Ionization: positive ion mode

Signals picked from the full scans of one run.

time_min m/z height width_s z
11.31 143.962 2.1e1 19 -
11.32 335.259 4.6e1 3 -
11.32 1039.679 3.8e1 3 -
11.32 240.100 3.4e1 7 -
11.32 115.967 1.9e1 10 -
11.33 412.210 6.1e1 6 -
11.33 453.249 3.0e1 3 -
11.33 548.793 2.0e1 5 -
11.34 1056.633 6.1e1 4 1
11.34 619.258 4.6e1 7 -
11.34 288.633 2.3e1 7 -
11.36 1024.573 2.1e1 5 -
11.37 633.204 8.0e1 4 1
11.37 601.267 7.8e1 5 1
11.37 505.251 6.1e1 4 -
11.37 470.233 4.4e1 5 -
11.37 275.198 2.3e1 5 -
11.38 632.193 5.5e1 4 -
11.38 596.308 4.5e1 7 1
11.38 528.233 3.5e1 4 -
11.38 1011.537 2.1e1 3 -
11.40 546.365 7.8e1 5 -
11.40 984.550 4.9e1 2 -
11.40 558.173 3.7e1 5 -
11.40 229.047 2.7e1 3 -
11.40 440.270 2.0e1 5 -
11.41 334.244 5.1e1 9 -
11.41 992.602 4.7e1 5 -
11.41 511.250 4.4e1 6 -
11.41 128.954 2.1e1 6 -
11.41 506.255 2.1e1 3 -
11.41 293.208 2.0e1 8 -
11.42 1077.511 2.3e1 5 -
11.42 532.348 7.4e1 5 -
11.42 568.227 3.8e1 4 -
11.42 560.177 2.3e1 5 -
11.42 243.210 2.2e1 10 -
11.43 1026.547 3.9e1 4 -
11.43 559.169 3.3e1 7 -
11.43 515.315 1.9e1 3 -
11.43 288.625 1.8e1 5 -
11.44 576.234 1.9e1 4 -
11.45 701.369 7.4e1 6 -
11.45 452.244 6.9e1 5 -
11.45 999.582 2.6e1 3 -
11.45 702.383 2.5e1 8 -
11.45 338.278 2.3e1 8 -
11.45 596.314 1.9e1 7 -
11.46 482.320 5.9e1 8 -
11.46 489.250 5.3e1 3 -
11.46 528.251 4.4e1 5 -
11.46 128.952 2.3e1 6 -
11.46 186.961 2.2e1 4 -
11.48 558.164 3.8e1 4 -
11.48 635.208 2.9e1 3 -
11.48 186.970 2.3e1 5 -
11.48 412.213 4.5e1 4 -
11.48 601.264 2.2e1 6 -
11.49 471.154 3.7e1 5 -
11.49 141.957 2.4e1 15 -
11.50 530.257 2.3e1 9 -
11.50 523.007 2.2e1 4 -
11.51 1004.512 2.1e1 4 -
11.52 532.345 8.7e1 6 1
11.52 1041.540 4.2e1 6 -
11.52 1042.571 2.4e1 3 -
11.52 431.192 2.1e1 4 -
11.53 560.380 7.2e1 3 -
11.53 997.629 6.7e1 7 -
11.53 569.241 3.2e1 4 -
11.53 1014.564 2.1e1 6 -
11.53 500.277 6.5e1 12 1
11.53 1053.620 5.9e1 6 -
11.53 956.576 4.7e1 3 -
11.53 241.194 3.3e1 5 -
11.53 392.186 2.9e1 3 -
11.53 1047.552 2.8e1 8 -
11.53 1076.497 2.8e1 4 -
11.53 561.393 2.6e1 7 -
11.53 355.280 2.6e1 7 -
11.53 534.213 2.4e1 6 -
11.54 1009.507 7.8e1 5 1
11.54 229.050 4.2e1 9 -
11.54 563.186 3.6e1 9 -
11.54 991.491 2.6e1 4 -
11.54 1033.495 2.6e1 3 -
11.54 467.123 2.5e1 7 -
11.55 259.205 6.6e1 4 -
11.55 998.616 4.8e1 3 -
11.55 1075.512 4.1e1 5 -
11.55 506.264 4.1e1 5 -
11.55 1077.496 3.6e1 6 1
11.55 241.199 2.5e1 5 -
11.55 1019.594 2.3e1 3 -
11.55 1074.483 2.2e1 5 -
11.55 260.208 2.0e1 7 -
11.56 1024.587 8.6e1 4 1
11.56 529.253 7.6e1 13 -
11.56 528.239 6.0e1 3 -
11.56 561.174 4.1e1 4 -
11.56 558.165 3.6e1 2 -
11.56 1064.439 2.2e1 3 -
11.56 184.988 2.2e1 8 -
11.57 560.171 2.9e1 3 -
11.57 1080.517 2.7e1 4 -
11.57 540.762 2.6e1 8 -
11.57 240.102 2.1e1 3 -
11.57 186.956 2.0e1 4 -
11.58 412.207 5.6e1 6 -
11.58 1048.573 3.8e1 5 -
11.58 601.252 2.9e1 8 -
11.58 544.785 2.3e1 4 -
11.58 289.624 2.0e1 3 -
11.58 287.122 1.8e1 3 -
11.59 287.629 3.8e1 6 2
11.59 545.781 3.7e1 3 -
11.59 141.960 2.1e1 4 -
11.59 278.623 2.0e1 6 -
11.59 539.752 2.0e1 7 -
11.59 543.313 8.4e1 5 -
11.59 619.262 4.6e1 6 1
11.59 546.781 4.5e1 4 -
11.59 549.291 3.9e1 2 -
11.59 548.795 3.4e1 3 -
11.60 569.231 3.5e1 4 -
11.61 259.209 2.3e1 2 -
11.64 543.279 8.4e1 4 2
11.64 431.187 3.8e1 5 -
11.64 286.122 2.8e1 2 -
11.64 311.032 2.5e1 6 -
11.64 309.210 2.4e1 4 -
11.64 602.261 1.9e1 6 -
11.64 406.179 1.8e1 5 -
11.65 569.243 6.9e1 4 -
11.65 568.233 6.6e1 4 -
11.65 471.219 5.8e1 3 -
11.65 515.322 5.0e1 6 -
11.65 571.242 4.4e1 5 1
11.65 544.272 4.4e1 6 -
11.65 262.229 4.1e1 4 -
11.65 545.267 3.4e1 5 -
11.65 617.233 2.7e1 6 -
11.65 800.433 2.6e1 4 1
11.65 1149.520 2.4e1 3 1
11.65 553.270 2.4e1 5 -
11.66 243.211 5.4e1 6 -
11.66 570.234 1.9e1 3 -
11.67 511.249 6.2e1 6 1
11.67 601.265 4.7e1 7 -
11.67 632.204 2.5e1 10 -
11.68 635.204 6.1e1 7 1
11.69 633.198 4.2e1 8 -
11.69 598.303 2.2e1 8 -
11.70 492.312 2.3e1 6 -
11.70 128.952 2.0e1 16 -
11.70 186.961 2.0e1 4 -
11.74 158.960 4.7e1 7 -
11.76 332.336 1.9e1 5 -
11.78 619.283 8.5e1 5 1
11.78 454.292 3.6e1 4 -
11.79 650.227 1.9e1 5 -
11.81 158.964 5.2e1 28 -
11.81 141.961 3.8e1 7 -
11.81 130.967 2.1e1 6 -
11.82 504.276 1.9e1 5 -
11.83 529.260 2.9e1 4 -
11.84 261.220 3.0e1 7 -
11.85 454.299 5.4e1 5 -
11.85 184.989 2.7e1 5 -
11.85 478.299 2.0e1 4 -
11.86 494.329 3.2e1 4 -
11.86 455.219 2.8e1 4 -
11.87 128.955 2.1e1 8 -
11.89 141.963 3.3e1 6 -
11.90 141.959 3.2e1 10 -
11.92 110.018 3.1e1 39 -
11.92 143.962 2.7e1 9 -
11.97 529.254 5.1e1 10 -
11.97 261.225 4.4e1 4 -
11.97 253.050 2.2e1 8 -
11.97 487.155 2.2e1 5 -
11.98 507.275 8.4e1 5 1
11.98 455.216 6.3e1 7 -
11.98 471.249 5.7e1 6 -
11.98 490.275 3.2e1 4 -
11.99 507.268 5.7e1 6 -
12.01 357.267 3.7e1 5 -
12.03 115.967 2.4e1 5 -
12.09 445.315 4.9e1 5 -
12.09 140.998 2.1e1 6 -
12.10 184.986 3.1e1 17 -
12.11 401.288 5.9e1 6 -
12.11 357.265 5.2e1 5 -
12.12 380.336 2.7e1 9 -
12.13 165.987 1.9e1 8 -
12.17 277.180 5.6e1 7 -
12.17 113.013 2.0e1 3 -
12.19 476.283 2.4e1 3 -
12.19 262.148 2.0e1 5 -
12.22 297.147 2.4e1 6 -
12.22 240.101 2.0e1 6 -
12.23 598.288 3.5e1 6 -
12.23 141.989 1.9e1 6 -
12.23 520.332 1.8e1 4 -
12.24 480.304 5.7e1 6 -
12.24 115.965 3.3e1 21 -
12.25 597.302 5.3e1 13 -
12.25 113.964 3.6e1 14 -
12.25 112.519 2.3e1 10 -
12.26 580.300 5.6e1 8 -
12.26 653.232 2.0e1 6 -
12.27 619.282 3.8e1 7 -
12.27 184.987 2.7e1 8 -
12.28 141.000 2.1e1 4 -
12.29 415.226 5.0e1 11 -
12.29 141.961 3.7e1 13 -
12.29 128.955 2.3e1 12 -
12.30 110.016 2.0e1 4 -
12.30 455.223 2.8e1 4 -
12.30 113.016 2.3e1 12 -
12.32 415.222 5.7e1 4 -
12.33 336.264 2.7e1 8 -
12.34 143.961 3.2e1 11 -
12.35 433.239 3.5e1 4 -
12.35 455.228 2.7e1 3 -
12.37 110.019 2.7e1 12 -
12.38 141.959 3.7e1 7 -
12.40 143.962 3.1e1 10 -
12.41 141.986 3.0e1 11 -
12.43 184.988 3.3e1 7 -
12.44 158.963 4.3e1 48 -
12.44 703.393 1.8e1 4 -
12.46 263.238 2.0e1 3 -
12.48 110.018 2.7e1 12 -
12.48 243.886 1.9e1 5 -
12.49 335.261 7.4e1 7 1
12.51 145.957 2.3e1 7 -
12.52 113.965 3.3e1 33 -
12.52 539.325 2.9e1 11 -
12.53 539.315 3.4e1 5 -
12.53 355.282 2.2e1 4 -
12.54 158.966 3.6e1 5 -
12.55 140.996 2.5e1 27 -
12.56 141.957 2.4e1 5 -
12.59 433.231 2.2e1 8 -
12.61 839.509 2.2e1 5 -
12.62 301.142 3.4e1 4 -
12.63 149.026 4.6e1 10 -
12.63 110.018 2.8e1 23 -
12.63 184.985 4.6e1 10 -
12.64 139.990 6.4e1 50 -
12.65 241.887 2.0e1 7 -
12.66 182.973 2.6e1 3 -
12.67 140.996 3.0e1 10 -
12.68 580.332 2.2e1 3 -
12.69 165.984 2.1e1 4 -
12.70 141.962 2.9e1 6 -
12.73 335.262 2.8e1 6 -
12.74 812.457 1.9e1 3 -
12.75 546.324 7.4e1 5 -
12.77 141.988 2.4e1 9 -
12.78 471.247 2.3e1 4 -
12.78 303.690 1.9e1 10 2
12.79 545.378 2.0e1 7 -
12.79 622.370 4.8e1 7 -
12.79 182.967 3.0e1 5 -
12.79 186.976 2.8e1 4 -
12.80 839.499 2.2e1 9 -
12.81 115.965 2.9e1 24 -
12.84 489.259 3.3e1 8 -
12.84 812.468 3.2e1 6 -
12.88 473.161 2.0e1 7 -
12.90 143.963 3.5e1 14 -
12.90 182.967 2.3e1 5 -
12.93 471.256 3.2e1 6 -
12.95 813.466 2.9e1 13 -
12.96 471.249 4.1e1 5 -
12.96 580.321 3.1e1 4 -
12.96 140.995 3.1e1 7 -
12.96 335.259 7.5e1 12 1
12.96 334.313 3.0e1 5 -
12.96 141.989 2.3e1 2 -
12.97 622.380 3.2e1 4 -
12.98 580.331 3.8e1 8 -
12.98 503.273 2.9e1 7 -
12.98 563.209 2.4e1 8 -
13.01 510.334 7.6e1 4 -
13.01 491.277 6.4e1 11 1
13.01 565.208 3.8e1 9 -
13.01 693.466 4.2e1 5 -
13.01 748.435 2.5e1 7 -
13.03 812.464 6.7e1 12 -
13.03 875.538 4.4e1 4 -
13.04 466.219 6.7e1 9 -
13.04 622.371 5.5e1 9 -
13.04 565.202 4.3e1 4 -
13.04 747.424 3.8e1 9 -
13.04 839.501 2.7e1 10 -
13.05 588.364 7.9e1 7 -
13.05 271.089 3.7e1 3 -
13.05 113.016 3.2e1 37 -
13.05 112.518 3.0e1 26 -
13.05 829.451 2.9e1 8 -
13.06 659.360 7.3e1 5 1
13.06 466.213 6.8e1 8 1
13.06 693.455 6.7e1 9 -
13.06 545.388 3.9e1 11 -
13.06 303.690 3.6e1 4 -
13.06 901.479 3.3e1 7 2
13.06 719.359 3.1e1 7 2
13.06 464.210 3.0e1 9 -
13.06 927.447 2.7e1 7 -
13.06 855.513 2.5e1 5 -
13.07 926.423 2.7e1 6 -
13.07 182.965 3.1e1 6 -
13.08 595.301 4.6e1 5 -
13.08 223.986 2.0e1 3 -
13.09 143.960 3.6e1 19 -
13.10 466.718 2.9e1 5 -
13.11 139.989 7.6e1 59 -
13.11 140.995 3.6e1 10 -
13.12 110.018 2.3e1 25 -
13.12 840.493 2.0e1 6 -
13.12 545.375 3.7e1 5 -
13.12 182.961 2.2e1 3 -
13.12 926.432 2.0e1 4 -
13.13 271.192 3.2e1 9 -
13.13 927.430 2.2e1 4 -
13.14 465.718 4.6e1 4 -
13.14 812.475 4.2e1 5 -
13.14 869.482 2.8e1 3 -
13.14 186.986 2.3e1 3 -
13.14 533.409 1.9e1 5 -
13.15 115.964 2.8e1 11 -
13.15 165.991 1.9e1 11 -
13.16 595.312 5.4e1 2 -
13.16 839.492 3.1e1 8 -
13.16 694.449 1.9e1 4 -
13.17 418.245 3.5e1 5 -
13.17 682.336 2.1e1 5 -
13.18 353.271 7.2e1 7 -
13.20 458.243 2.8e1 4 -
13.20 113.014 2.6e1 12 -
13.21 113.968 2.1e1 12 -
13.22 339.283 2.2e1 12 -
13.23 493.172 3.5e1 2 -
13.23 145.957 1.8e1 9 -
13.23 436.258 3.0e1 9 -
13.23 112.520 2.5e1 6 -
13.23 492.179 2.4e1 4 -
13.24 140.999 3.4e1 4 -
13.25 839.500 3.1e1 5 -
13.25 141.960 3.0e1 12 -
13.26 263.238 6.9e1 11 -
13.26 492.166 2.3e1 4 -
13.27 491.171 8.5e1 4 -
13.27 869.489 5.0e1 11 1
13.27 140.994 3.3e1 10 -
13.27 141.986 2.4e1 4 -
13.27 243.886 2.3e1 29 -
13.29 435.251 8.7e1 16 -
13.29 263.236 5.9e1 11 -
13.29 143.962 4.2e1 37 -
13.31 515.324 2.0e1 3 -
13.32 158.965 2.8e1 12 -
13.33 184.987 5.0e1 25 -
13.33 591.096 1.9e1 7 -
13.34 839.504 4.1e1 12 1
13.34 261.219 3.0e1 4 -
13.34 101.071 1.9e1 7 -
13.35 165.987 2.3e1 4 -
13.37 115.964 3.3e1 8 -
13.39 270.094 3.4e1 3 -
13.39 261.223 3.0e1 3 -
13.39 335.258 2.5e1 14 -
13.40 491.276 4.2e1 4 -
13.40 115.967 2.5e1 8 -
13.40 182.967 2.8e1 15 -
13.41 473.271 4.5e1 4 -
13.41 243.891 2.1e1 3 -
13.42 435.253 3.7e1 6 -
13.43 541.184 6.1e1 4 -
13.43 336.328 3.9e1 5 -
13.43 509.290 3.4e1 8 -
13.44 186.979 2.6e1 5 -
13.45 113.016 2.8e1 20 -
13.45 473.264 4.1e1 10 -
13.46 484.282 2.6e1 6 -
13.46 895.432 2.3e1 7 -
13.46 524.354 2.2e1 4 -
13.47 270.100 5.1e1 5 -
13.47 158.963 2.1e1 15 -
13.48 270.097 6.0e1 4 -
13.48 184.985 5.0e1 4 -
13.49 840.500 2.2e1 6 -
13.50 140.995 2.6e1 16 -
13.50 466.268 6.6e1 7 -
13.50 243.885 2.5e1 5 -
13.51 578.187 3.4e1 6 -
13.52 115.963 2.3e1 3 -
